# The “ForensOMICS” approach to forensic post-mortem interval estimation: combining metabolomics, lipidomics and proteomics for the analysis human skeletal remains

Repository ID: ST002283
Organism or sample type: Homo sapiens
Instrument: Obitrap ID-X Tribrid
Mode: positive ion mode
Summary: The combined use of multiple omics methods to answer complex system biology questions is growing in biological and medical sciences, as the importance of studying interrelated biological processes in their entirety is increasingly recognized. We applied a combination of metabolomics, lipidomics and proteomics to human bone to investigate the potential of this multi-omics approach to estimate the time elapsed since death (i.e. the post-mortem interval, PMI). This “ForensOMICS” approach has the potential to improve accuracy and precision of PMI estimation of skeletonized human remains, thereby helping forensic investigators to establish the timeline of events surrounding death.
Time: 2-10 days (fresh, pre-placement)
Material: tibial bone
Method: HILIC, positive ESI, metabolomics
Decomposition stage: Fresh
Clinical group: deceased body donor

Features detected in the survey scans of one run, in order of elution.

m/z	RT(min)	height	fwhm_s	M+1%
592.9248	1.90	3.9e5	5	-
587.3645	1.91	3.4e5	6	-
327.2156	1.91	2.0e5	7	-
673.4803	1.92	4.1e5	3	-
207.1584	1.94	2.1e5	6	-
469.2939	1.95	3.8e5	3	-
291.1945	1.95	2.8e5	13	-
528.7098	1.95	2.5e5	4	-
739.5203	1.96	3.9e5	3	-
725.0036	1.96	3.9e5	2	-
542.7168	1.96	3.7e5	6	-
805.5707	1.96	3.5e5	2	-
533.3726	1.96	3.5e5	4	-
351.2148	1.98	3.3e5	16	-
586.7423	1.98	2.4e5	7	-
698.4905	1.98	2.1e5	3	-
903.6285	1.99	3.7e5	4	-
260.1636	1.99	3.3e5	5	-
331.2468	1.99	2.7e5	7	-
400.3051	1.99	2.7e5	5	-
513.8222	1.99	2.6e5	4	-
343.2262	1.99	2.1e5	8	-
296.2245	1.99	2.0e5	6	-
333.2049	1.99	2.0e5	7	-
453.3673	1.99	1.7e5	5	-
209.1529	1.99	1.3e5	6	-
227.1634	1.99	2.4e5	6	-
557.3466	1.99	2.4e5	6	96
398.2895	1.99	2.1e5	6	-
383.2424	1.99	1.7e5	4	-
579.8613	1.99	1.6e5	7	-
557.7255	2.00	3.9e5	6	-
510.3660	2.01	3.1e5	7	-
763.5267	2.01	2.8e5	5	-
741.5133	2.01	2.6e5	8	98
601.3731	2.01	2.3e5	4	-
544.3794	2.01	1.7e5	5	-
396.2738	2.01	1.3e5	6	-
496.3833	2.01	1.3e5	3	-
631.1057	2.01	1.2e5	5	-
599.0868	2.02	3.8e5	6	-
385.2016	2.02	3.5e5	3	-
238.0921	2.02	3.2e5	10	-
579.3592	2.02	3.1e5	6	-
548.0492	2.02	2.7e5	5	-
540.4091	2.02	2.2e5	3	-
684.4147	2.02	2.2e5	3	-
785.5402	2.02	2.1e5	4	131
640.3875	2.02	2.1e5	4	-
379.2470	2.02	1.8e5	4	-
395.3044	2.02	1.8e5	6	-
645.3986	2.02	1.6e5	5	-
728.4406	2.02	1.6e5	5	-
807.5526	2.02	1.5e5	5	108
374.2898	2.02	1.4e5	5	-
602.0881	2.02	1.4e5	3	-
829.5658	2.02	1.2e5	5	-
373.2775	2.02	9.9e4	9	-
100.2374	2.02	9.8e4	4	-
663.4514	2.02	9.1e4	17	-
100.2358	2.02	8.7e4	4	-
577.3998	2.03	2.6e5	5	-
529.7041	2.03	2.5e5	3	-
298.1750	2.03	1.2e5	5	-
616.7660	2.03	1.1e5	5	-
369.2263	2.03	9.0e4	5	-
319.2258	2.04	3.2e5	7	-
266.1720	2.04	2.0e5	7	-
601.8746	2.04	1.8e5	6	-
772.4671	2.04	1.7e5	5	-
544.7143	2.04	1.5e5	5	-
559.0554	2.04	1.3e5	8	156
275.1997	2.04	1.1e5	5	-
614.4460	2.04	8.9e4	6	-
372.2739	2.05	3.8e5	10	-
613.7618	2.05	3.4e5	5	-
356.2787	2.05	2.8e5	6	-
584.4108	2.05	2.6e5	7	-
207.1219	2.05	2.0e5	3	-
623.8871	2.05	1.8e5	4	-
401.2293	2.05	1.7e5	3	-
277.2263	2.05	1.6e5	6	-
786.5424	2.05	1.3e5	5	-
660.4537	2.05	1.2e5	4	-
327.2155	2.05	8.3e4	7	-
352.2474	2.07	3.5e5	3	-
556.4035	2.07	2.6e5	2	-
301.2151	2.07	2.3e5	7	-
520.3314	2.07	2.3e5	6	-
520.3749	2.07	1.8e5	2	-
368.4246	2.07	1.6e5	4	-
124.0388	2.07	1.3e5	5	-
534.8922	2.07	1.1e5	3	-
588.7404	2.07	1.0e5	7	-
573.7304	2.07	1.0e5	3	-
852.0795	2.07	9.2e4	6	-
498.3627	2.07	9.1e4	3	-
433.2817	2.07	9.0e4	6	-
102.0909	2.07	6.8e4	5	-
360.2525	2.08	4.0e5	3	20
600.4301	2.08	3.8e5	2	-
644.4560	2.08	3.8e5	3	-
623.3862	2.08	2.9e5	5	-
622.9447	2.08	2.5e5	2	-
666.9713	2.08	2.4e5	5	-
461.2898	2.08	2.2e5	7	-
439.2768	2.08	1.8e5	6	-
230.1742	2.08	1.5e5	7	-
816.4928	2.08	1.5e5	3	-
223.1531	2.08	1.4e5	4	-
860.5180	2.08	1.1e5	3	-
377.2174	2.08	1.1e5	5	-
134.0595	2.09	3.5e5	3	-
586.4143	2.09	1.0e5	4	-
267.1429	2.09	9.5e4	4	-
352.2190	2.10	7.1e4	6	-
657.4540	2.11	3.9e5	5	-
696.4810	2.11	3.5e5	3	-
688.4818	2.11	2.0e5	3	79
376.2457	2.11	1.9e5	4	-
378.2611	2.11	1.9e5	5	-
657.7882	2.11	1.4e5	5	-
674.4662	2.11	1.1e5	3	-
630.4402	2.11	9.4e4	4	-
399.3210	2.11	9.2e4	2	-
117.0905	2.11	8.9e4	3	-
652.9550	2.11	8.8e4	2	-
326.2314	2.11	7.8e4	4	-
753.8469	2.12	3.8e5	3	133
310.2367	2.12	3.3e5	3	-
732.5078	2.12	3.2e5	2	68
505.3159	2.12	2.6e5	3	47
193.1427	2.12	2.6e5	4	-
977.1646	2.12	2.3e5	5	-
215.1246	2.12	2.2e5	4	-
755.0229	2.12	2.2e5	2	-
710.9969	2.12	2.1e5	3	-
776.5346	2.12	2.0e5	3	92
768.5227	2.12	1.9e5	5	116
483.3026	2.12	1.9e5	4	51
581.1507	2.12	1.7e5	3	-
580.8998	2.12	1.6e5	3	97
725.8340	2.12	1.4e5	3	-
328.1956	2.12	1.2e5	5	-
213.1478	2.12	1.1e5	8	-
570.3949	2.12	9.8e4	5	-
256.1284	2.12	8.7e4	7	-
414.2843	2.12	8.1e4	5	-
109.1007	2.12	7.4e4	5	-
442.3160	2.12	6.2e4	3	-
798.5455	2.13	1.9e5	3	-
570.1443	2.13	1.8e5	3	-
155.1061	2.13	1.7e5	5	-
330.2628	2.13	1.7e5	4	-
173.1166	2.13	1.6e5	6	-
603.4156	2.13	1.4e5	5	-
592.1572	2.13	1.4e5	3	-
562.8860	2.13	9.6e4	4	-
350.2303	2.13	8.6e4	4	-
559.1376	2.13	7.4e4	5	-
798.2067	2.13	6.1e4	5	-
549.3412	2.14	1.9e5	2	50
744.5033	2.14	1.9e5	2	-
527.3283	2.14	1.7e5	3	75
328.1855	2.14	1.5e5	4	-
571.3544	2.14	1.4e5	2	-
745.1721	2.14	1.2e5	3	-
783.8660	2.14	9.4e4	4	-
773.8529	2.14	8.8e4	3	-
325.1991	2.14	8.6e4	7	-
820.5615	2.14	7.2e4	3	-
200.1274	2.14	6.4e4	5	-
365.1937	2.14	6.2e4	2	-
198.1481	2.15	2.1e5	4	-
195.1373	2.15	2.1e5	5	-
317.2100	2.15	1.7e5	5	-
199.1070	2.15	1.4e5	6	-
388.2689	2.15	1.3e5	3	-
471.3782	2.15	1.2e5	3	-
392.2408	2.15	1.1e5	3	-
346.2579	2.15	1.1e5	4	-
417.2242	2.15	1.1e5	4	-
769.1913	2.15	1.0e5	6	-
384.2225	2.15	9.9e4	4	-
395.2407	2.15	9.3e4	5	-
762.5184	2.15	9.2e4	2	-
759.1783	2.15	8.8e4	3	-
349.1993	2.15	8.7e4	8	-
257.1486	2.15	8.7e4	3	-
275.1995	2.15	8.1e4	5	-
428.2481	2.15	7.7e4	2	-
416.3000	2.15	7.2e4	4	-
568.0605	2.15	7.0e4	5	-
584.8984	2.15	6.6e4	5	-
235.1684	2.15	6.5e4	5	-
237.1476	2.15	6.5e4	5	-
574.1428	2.15	6.4e4	3	-
229.1174	2.16	2.9e5	3	-
433.3037	2.16	2.3e5	5	39
268.1745	2.16	1.8e5	3	-
